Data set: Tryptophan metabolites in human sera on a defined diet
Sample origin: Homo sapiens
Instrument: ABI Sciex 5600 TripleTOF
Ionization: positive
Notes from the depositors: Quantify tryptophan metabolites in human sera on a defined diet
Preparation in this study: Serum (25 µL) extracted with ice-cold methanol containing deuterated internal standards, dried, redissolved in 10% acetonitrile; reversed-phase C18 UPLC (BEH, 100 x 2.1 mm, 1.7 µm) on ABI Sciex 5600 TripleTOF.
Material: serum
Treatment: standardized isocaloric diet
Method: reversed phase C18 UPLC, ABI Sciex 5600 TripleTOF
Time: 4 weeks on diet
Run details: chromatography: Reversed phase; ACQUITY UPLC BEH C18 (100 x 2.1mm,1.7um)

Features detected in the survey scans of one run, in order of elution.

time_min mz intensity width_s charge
17.71 303.254 1.3e2 9 -
17.71 280.189 8.7e1 18 -
17.71 226.204 7.1e1 25 -
17.75 429.372 5.2e2 14 -
17.75 331.323 3.8e2 9 -
17.75 299.303 2.0e2 16 -
17.75 357.344 1.5e2 32 -
17.75 391.823 1.5e2 14 -
17.75 400.818 1.1e2 28 -
17.75 295.184 7.7e1 16 -
17.75 185.134 7.5e1 21 -
17.79 398.810 4.8e2 48 2
17.79 430.376 2.6e2 14 -
17.79 226.241 2.3e2 23 -
17.79 342.319 1.7e2 16 -
17.79 337.204 1.6e2 25 -
17.79 411.358 1.6e2 11 -
17.79 240.258 1.3e2 14 -
17.79 351.290 1.3e2 25 -
17.79 405.881 1.3e2 25 -
17.79 425.326 1.1e2 23 -
17.79 257.276 1.1e2 14 -
17.79 338.235 1.0e2 14 -
17.79 396.875 9.8e1 21 -
17.79 241.279 8.7e1 28 -
17.79 397.376 8.5e1 53 -
17.79 329.308 8.0e1 16 -
17.79 283.201 7.9e1 18 -
17.79 336.169 6.2e1 30 -
17.83 443.361 8.7e1 16 -
17.90 285.319 6.3e2 21 -
17.90 149.145 3.2e2 14 -
17.90 487.418 2.8e2 23 -
17.90 366.273 1.9e2 14 -
17.90 135.128 1.9e2 9 -
17.90 199.189 1.8e2 37 -
17.90 236.193 1.8e2 37 -
17.90 137.144 1.7e2 16 -
17.90 212.222 1.7e2 14 -
17.90 367.344 1.6e2 55 -
